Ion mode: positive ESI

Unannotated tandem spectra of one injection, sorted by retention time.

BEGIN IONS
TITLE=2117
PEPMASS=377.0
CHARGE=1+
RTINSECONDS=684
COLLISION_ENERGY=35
308.0 29
309.0 100
END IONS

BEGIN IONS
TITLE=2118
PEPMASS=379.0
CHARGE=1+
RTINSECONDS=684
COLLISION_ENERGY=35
310.0 35
311.0 100
END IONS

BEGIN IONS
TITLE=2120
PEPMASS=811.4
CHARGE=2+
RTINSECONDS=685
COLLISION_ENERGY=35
308.3 3
665.9 6
666.5 9
680.1 47
680.9 11
722.7 13
723.5 4
727.7 4
728.5 4
736.6 100
737.5 21
788.1 15
789.2 5
792.7 2
793.8 8
801.7 7
995.5 3
1065.6 5
1066.5 5
1164.6 13
1165.6 14
1166.7 3
1221.6 7
1222.5 4
END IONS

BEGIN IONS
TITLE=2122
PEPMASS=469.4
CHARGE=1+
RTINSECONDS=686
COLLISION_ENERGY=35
283.4 22
331.4 15
370.8 37
391.0 10
399.2 28
408.0 64
427.9 17
433.3 11
438.5 86
439.1 10
450.4 100
451.2 69
452.1 94
453.8 11
460.0 81
END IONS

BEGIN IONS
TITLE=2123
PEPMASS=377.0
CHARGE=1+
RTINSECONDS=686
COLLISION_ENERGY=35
308.0 31
309.0 100
END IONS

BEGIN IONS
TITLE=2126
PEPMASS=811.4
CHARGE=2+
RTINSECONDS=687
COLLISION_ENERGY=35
308.2 3
666.2 16
667.0 7
680.1 53
680.8 14
681.5 4
722.8 13
723.5 6
727.6 3
728.3 4
736.7 100
737.5 32
780.2 2
787.7 5
788.4 21
793.6 12
794.4 4
802.1 5
994.5 4
995.4 4
1065.6 4
1066.5 6
1067.6 2
1164.5 11
1165.5 16
1166.5 6
1221.6 3
1222.7 11
1223.7 4
END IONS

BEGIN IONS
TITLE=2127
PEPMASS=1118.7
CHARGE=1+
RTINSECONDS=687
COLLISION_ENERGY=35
909.6 100
1100.4 47
END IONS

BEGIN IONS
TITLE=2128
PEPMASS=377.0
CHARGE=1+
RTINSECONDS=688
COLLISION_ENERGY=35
308.0 31
309.0 100
END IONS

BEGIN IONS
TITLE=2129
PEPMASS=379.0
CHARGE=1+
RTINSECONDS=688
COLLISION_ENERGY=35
309.9 31
310.9 100
END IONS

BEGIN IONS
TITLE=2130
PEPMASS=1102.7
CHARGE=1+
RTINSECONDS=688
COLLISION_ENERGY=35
339.2 5
340.4 2
392.3 2
485.4 20
486.4 18
487.4 4
504.3 5
505.3 4
514.3 3
537.2 2
607.4 12
608.2 8
637.5 2
638.2 3
647.3 22
648.3 27
665.3 68
666.3 100
746.5 4
834.5 2
874.3 2
875.6 4
876.4 3
891.4 5
892.3 10
893.5 7
970.4 2
971.4 13
989.6 5
1043.7 5
1044.4 26
1074.6 3
1083.9 18
1084.7 34
END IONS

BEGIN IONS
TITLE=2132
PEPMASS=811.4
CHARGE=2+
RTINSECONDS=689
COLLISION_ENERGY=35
308.3 2
456.2 2
666.1 14
667.0 2
680.1 52
680.9 8
722.6 11
723.5 3
727.8 3
736.6 100
737.5 22
788.1 17
789.0 5
793.2 8
793.9 4
801.4 3
802.1 3
994.4 4
995.4 3
1065.5 6
1066.5 4
1164.6 16
1165.6 12
1166.5 4
1221.5 7
1222.6 5
END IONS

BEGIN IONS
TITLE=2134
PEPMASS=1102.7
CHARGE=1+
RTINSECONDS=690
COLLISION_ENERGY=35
339.3 6
340.3 3
357.1 3
367.2 4
372.2 3
391.1 4
485.3 21
486.2 14
487.0 4
504.2 8
505.4 3
607.3 9
608.3 10
633.4 3
638.4 2
647.2 28
648.4 28
665.2 99
666.2 100
745.3 4
746.4 3
833.6 3
835.0 5
874.4 3
876.4 3
891.4 9
892.5 13
893.3 7
970.1 3
971.1 10
989.3 3
1043.4 6
1044.5 28
1074.7 3
1083.7 15
1084.6 39
END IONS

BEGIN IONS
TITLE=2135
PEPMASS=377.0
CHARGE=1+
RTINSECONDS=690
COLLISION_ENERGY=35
308.0 31
309.0 100
END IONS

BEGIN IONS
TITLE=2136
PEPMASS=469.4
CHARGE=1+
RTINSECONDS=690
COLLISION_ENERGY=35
136.2 17
213.3 4
219.1 11
236.3 5
245.2 25
246.9 7
311.0 15
351.3 5
356.8 5
381.5 28
413.1 31
423.1 32
424.5 30
425.8 38
427.9 15
442.4 19
451.0 100
460.7 38
END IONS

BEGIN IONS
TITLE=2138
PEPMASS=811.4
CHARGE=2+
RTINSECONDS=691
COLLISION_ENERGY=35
308.2 3
456.2 2
538.4 2
555.3 2
626.3 2
666.0 16
667.0 4
680.1 65
681.0 11
722.3 8
723.2 14
727.9 6
736.3 54
737.0 100
780.5 2
788.1 28
789.0 9
793.2 12
794.1 7
801.7 5
994.5 6
995.5 3
1065.4 10
1066.5 6
1067.3 2
1164.5 21
1165.6 17
1166.6 6
1221.5 9
1222.6 7
END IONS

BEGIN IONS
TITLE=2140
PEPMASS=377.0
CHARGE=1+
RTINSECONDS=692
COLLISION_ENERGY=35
308.1 44
309.0 100
END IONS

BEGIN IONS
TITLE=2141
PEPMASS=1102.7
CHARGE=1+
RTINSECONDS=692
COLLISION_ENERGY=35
339.2 7
372.1 3
391.4 5
392.3 2
485.3 20
486.3 18
487.3 4
504.3 6
515.3 3
537.2 3
598.4 3
599.4 2
607.2 9
608.4 7
619.4 3
632.5 4
633.4 4
647.3 23
648.3 26
665.3 100
666.3 90
731.5 4
778.4 2
858.3 2
874.5 3
876.2 4
892.1 17
892.9 3
893.5 9
971.5 5
989.4 6
1043.4 7
1044.5 30
1074.5 7
1084.0 12
1084.7 45
END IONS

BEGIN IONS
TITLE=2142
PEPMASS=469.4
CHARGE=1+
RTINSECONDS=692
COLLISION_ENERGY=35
144.3 19
290.4 35
299.3 4
307.3 6
315.0 11
363.0 12
363.7 36
370.7 19
377.0 13
379.6 25
394.8 9
406.1 36
415.3 29
419.5 100
422.9 23
424.4 23
432.9 8
438.7 17
444.2 9
445.0 13
450.5 28
451.3 5
END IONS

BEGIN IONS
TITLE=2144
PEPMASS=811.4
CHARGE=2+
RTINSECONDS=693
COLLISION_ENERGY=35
308.2 2
456.2 3
538.3 2
666.1 13
666.9 4
679.8 20
680.5 40
722.6 14
723.6 4
727.8 5
728.5 3
736.6 100
737.5 26
788.2 16
788.9 6
793.2 7
794.0 8
801.8 5
994.5 3
995.5 3
1065.5 6
1066.5 7
1164.5 15
1165.5 14
1166.6 5
1221.6 6
1222.6 6
1223.6 3
END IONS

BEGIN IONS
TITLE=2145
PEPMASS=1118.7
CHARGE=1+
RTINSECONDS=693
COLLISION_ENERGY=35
649.9 100
END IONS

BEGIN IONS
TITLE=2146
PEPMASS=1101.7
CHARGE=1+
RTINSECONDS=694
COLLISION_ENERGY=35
339.2 5
391.3 2
485.3 15
486.2 10
504.3 4
514.2 2
536.2 3
598.4 3
607.3 11
619.4 2
632.4 3
647.3 28
665.2 100
745.4 2
834.4 2
859.4 3
891.6 7
892.4 4
970.4 6
988.5 5
1043.4 24
1073.6 3
1083.6 26
END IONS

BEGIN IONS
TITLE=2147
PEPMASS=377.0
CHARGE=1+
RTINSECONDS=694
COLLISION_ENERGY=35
308.0 31
309.1 100
END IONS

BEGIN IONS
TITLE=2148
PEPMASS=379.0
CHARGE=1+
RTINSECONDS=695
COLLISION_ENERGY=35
310.0 33
311.0 100
END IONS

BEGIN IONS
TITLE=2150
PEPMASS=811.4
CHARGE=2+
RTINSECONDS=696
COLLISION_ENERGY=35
665.8 4
666.5 10
679.6 3
680.2 41
681.0 17
682.0 2
714.0 2
722.7 10
723.5 4
727.9 8
736.4 29
737.0 100
738.0 6
788.2 15
789.0 8
793.5 10
794.6 2
802.0 6
994.5 2
995.5 3
1065.4 4
1066.4 8
1164.6 12
1165.6 9
1166.6 3
1221.8 4
1222.6 5
END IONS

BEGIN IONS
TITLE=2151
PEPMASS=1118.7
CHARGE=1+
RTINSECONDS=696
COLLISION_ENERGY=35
373.3 60
1008.8 100
END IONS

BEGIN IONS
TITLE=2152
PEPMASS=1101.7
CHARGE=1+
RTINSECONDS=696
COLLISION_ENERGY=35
339.1 5
372.3 3
391.2 3
485.3 15
486.3 6
504.3 5
514.3 2
536.2 2
598.3 2
607.3 10
632.4 5
647.3 27
665.2 100
745.4 3
891.4 6
892.5 7
970.4 5
988.4 3
1043.6 14
1083.5 32
END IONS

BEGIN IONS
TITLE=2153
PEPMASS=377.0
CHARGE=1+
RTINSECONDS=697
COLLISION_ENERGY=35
308.0 38
309.0 100
END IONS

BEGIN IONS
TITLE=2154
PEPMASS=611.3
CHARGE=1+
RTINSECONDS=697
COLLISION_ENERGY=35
174.2 3
195.1 13
196.1 8
224.3 2
236.2 7
237.2 4
337.3 2
349.3 2
365.3 5
366.2 12
367.4 4
368.3 6
369.2 9
370.2 2
397.3 46
398.2 100
399.3 21
435.3 3
436.2 7
437.2 12
438.2 2
448.2 37
449.2 100
450.2 25
578.3 34
579.3 10
592.4 3
593.3 5
END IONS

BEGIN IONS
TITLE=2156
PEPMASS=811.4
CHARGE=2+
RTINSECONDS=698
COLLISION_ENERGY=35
308.2 3
456.3 2
666.0 12
666.9 3
680.1 48
681.0 9
722.7 9
723.4 3
728.0 5
736.6 100
737.5 18
787.9 6
788.5 12
793.2 6
794.1 3
801.7 6
994.4 4
995.5 2
1065.5 5
1066.5 4
1164.5 15
1165.6 12
1166.6 5
1221.6 5
1222.6 5
END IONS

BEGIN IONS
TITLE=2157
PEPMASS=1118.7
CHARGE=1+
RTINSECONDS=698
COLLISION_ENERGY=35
945.8 100
END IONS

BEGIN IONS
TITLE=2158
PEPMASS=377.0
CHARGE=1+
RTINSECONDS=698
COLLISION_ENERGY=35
308.0 31
309.0 100
END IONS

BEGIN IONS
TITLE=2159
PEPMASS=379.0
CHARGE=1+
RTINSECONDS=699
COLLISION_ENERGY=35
310.0 31
311.0 100
END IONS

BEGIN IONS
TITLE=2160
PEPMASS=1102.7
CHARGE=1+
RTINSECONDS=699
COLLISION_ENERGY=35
339.3 7
372.1 2
391.2 4
485.3 26
486.3 11
487.4 3
504.3 3
536.2 4
598.5 5
607.2 9
608.3 6
619.2 3
633.5 3
647.2 20
648.3 16
665.2 100
666.3 65
713.5 2
745.3 3
746.3 2
834.4 4
874.7 4
891.4 6
892.4 10
893.4 6
970.7 6
971.4 5
988.5 3
989.5 4
1043.5 11
1044.5 16
1083.8 23
1084.7 26
END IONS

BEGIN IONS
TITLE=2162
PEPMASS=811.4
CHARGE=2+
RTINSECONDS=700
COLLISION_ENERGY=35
308.4 3
439.1 2
666.1 10
666.9 3
679.8 21
680.5 30
681.5 2
722.7 11
723.5 3
727.7 5
728.4 2
736.7 100
737.5 24
788.2 15
789.0 5
793.6 7
801.8 4
994.5 3
1065.5 7
1066.5 4
1164.6 15
1165.6 12
1166.7 2
1221.6 7
1222.6 4
END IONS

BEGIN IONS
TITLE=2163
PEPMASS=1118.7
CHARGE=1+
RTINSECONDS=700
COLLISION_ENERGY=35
1100.6 100
END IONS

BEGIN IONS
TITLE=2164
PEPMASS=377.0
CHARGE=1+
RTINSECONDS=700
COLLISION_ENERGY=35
308.0 43
309.0 100
END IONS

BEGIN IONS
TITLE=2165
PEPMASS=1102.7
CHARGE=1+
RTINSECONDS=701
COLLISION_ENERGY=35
339.1 6
357.3 4
392.3 2
485.2 24
486.2 19
487.3 3
504.3 5
505.3 3
514.0 2
598.4 3
599.4 2
607.3 11
608.3 5
619.5 3
632.3 3
647.3 33
648.3 20
665.3 100
666.3 70
745.5 3
833.7 3
834.5 4
874.6 4
875.4 2
891.3 8
892.5 12
893.5 4
970.3 6
971.4 5
988.6 3
989.5 4
1043.4 15
1044.5 23
1073.5 3
1083.6 21
1084.6 33
END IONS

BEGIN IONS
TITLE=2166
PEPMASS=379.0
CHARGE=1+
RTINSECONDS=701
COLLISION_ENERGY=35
310.0 30
311.0 100
END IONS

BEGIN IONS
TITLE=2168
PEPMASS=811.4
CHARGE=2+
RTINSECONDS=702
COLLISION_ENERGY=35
308.1 2
538.2 3
666.0 10
667.0 3
680.1 45
680.9 9
722.8 16
723.5 3
727.8 5
736.6 100
737.4 25
738.0 4
788.3 16
789.1 6
793.3 8
794.0 6
801.9 5
994.4 4
995.5 3
1065.5 6
1066.5 5
1164.5 11
1165.5 13
1166.6 3
1221.5 7
1222.6 6
1359.7 2
END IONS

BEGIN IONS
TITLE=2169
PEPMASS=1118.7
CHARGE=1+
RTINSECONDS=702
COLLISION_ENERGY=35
392.2 100
END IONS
